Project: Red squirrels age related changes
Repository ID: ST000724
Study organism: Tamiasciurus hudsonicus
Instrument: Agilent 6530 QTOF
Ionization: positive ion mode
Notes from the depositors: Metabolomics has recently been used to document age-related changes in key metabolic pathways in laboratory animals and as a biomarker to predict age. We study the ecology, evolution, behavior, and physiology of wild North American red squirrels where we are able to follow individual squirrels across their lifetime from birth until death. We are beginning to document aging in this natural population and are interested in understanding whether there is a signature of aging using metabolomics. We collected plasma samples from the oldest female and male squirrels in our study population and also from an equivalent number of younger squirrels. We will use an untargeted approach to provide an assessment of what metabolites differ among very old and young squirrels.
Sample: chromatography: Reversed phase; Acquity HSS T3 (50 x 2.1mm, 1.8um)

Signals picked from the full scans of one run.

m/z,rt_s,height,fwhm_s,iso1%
183.963,31,4.5e3,3,-
400.903,31,4.0e3,3,-
284.925,31,3.6e3,4,-
385.902,31,3.3e3,3,-
515.848,31,3.2e3,3,53
399.907,31,3.1e3,3,-
588.814,32,8.7e3,5,-
130.086,32,5.6e3,2,-
116.071,32,3.5e3,3,-
147.112,32,2.1e4,3,8
133.096,32,7.9e3,3,-
282.906,33,1.5e4,2,-
350.894,33,1.3e4,2,-
266.928,33,1.2e4,2,-
334.916,33,1.0e4,2,-
418.881,33,1.0e4,2,-
64.016,33,9.7e3,3,-
486.869,33,8.4e3,3,-
616.828,33,3.7e3,2,-
480.852,33,3.5e3,2,-
548.840,33,3.2e3,2,-
155.079,33,3.2e3,3,-
272.945,33,2.0e4,2,-
356.909,33,1.8e4,2,-
304.896,33,1.5e4,2,-
408.920,33,1.4e4,2,-
204.957,33,1.1e4,2,-
606.865,33,6.3e3,2,-
508.859,33,4.0e3,3,-
446.887,34,1.1e4,2,-
106.951,34,1.1e4,2,-
174.938,34,9.4e3,2,-
258.899,34,6.8e3,2,-
514.874,34,6.6e3,2,-
122.925,34,6.2e3,3,-
169.095,34,4.2e3,3,-
644.835,34,3.6e3,2,-
712.821,34,3.4e3,3,-
352.898,34,1.1e4,2,-
327.051,34,3.4e3,2,-
191.077,35,2.0e4,2,-
218.920,35,1.7e4,2,-
234.894,35,7.6e3,3,-
177.062,35,5.8e3,3,-
274.881,35,3.4e3,2,-
148.935,35,3.4e3,2,-
396.995,35,3.3e3,2,-
206.894,35,1.1e4,3,-
112.896,35,9.6e3,3,-
208.891,35,7.5e3,3,-
114.893,36,5.3e3,3,-
197.101,36,4.3e3,2,-
264.853,36,3.7e3,3,-
318.950,38,1.4e4,2,-
262.988,38,1.4e4,2,-
151.123,38,1.0e4,2,-
320.947,38,9.5e3,2,-
378.906,38,8.0e3,2,-
198.064,38,6.7e3,2,-
83.003,38,6.2e3,2,-
74.043,38,4.0e3,2,-
235.143,38,3.7e3,2,-
121.051,39,1.5e4,3,-
200.045,39,6.4e3,2,-
76.058,39,5.3e3,2,-
227.103,39,9.1e3,2,-
145.028,39,7.0e3,2,-
85.010,39,3.2e3,2,-
416.985,40,9.0e3,3,-
717.076,40,7.5e3,4,23
739.055,40,5.9e3,3,25
539.093,40,5.4e3,3,-
418.983,40,3.7e3,3,-
755.030,40,3.6e3,5,24
381.004,40,3.6e3,3,-
761.039,40,3.2e3,4,-
695.092,40,1.0e4,4,24
689.081,40,7.4e3,2,-
711.063,40,5.5e3,2,31
733.046,40,4.1e3,4,35
673.108,41,1.6e4,2,25
965.205,41,1.0e4,7,44
667.106,41,9.9e3,7,28
987.185,41,6.3e3,5,-
981.176,41,5.0e3,7,49
261.011,41,3.5e3,3,-
192.033,42,8.5e3,2,-
573.052,43,5.0e3,3,-
551.071,43,2.1e4,4,19
567.042,43,8.5e3,4,24
173.091,43,3.8e3,4,-
887.125,43,3.6e3,4,-
405.027,43,3.5e3,4,-
865.142,43,3.1e3,4,21
529.088,44,2.0e4,4,19
252.971,44,1.7e4,3,9
451.006,44,1.5e4,3,-
466.981,44,7.7e3,3,17
665.015,44,6.9e3,3,-
765.079,44,6.2e3,3,30
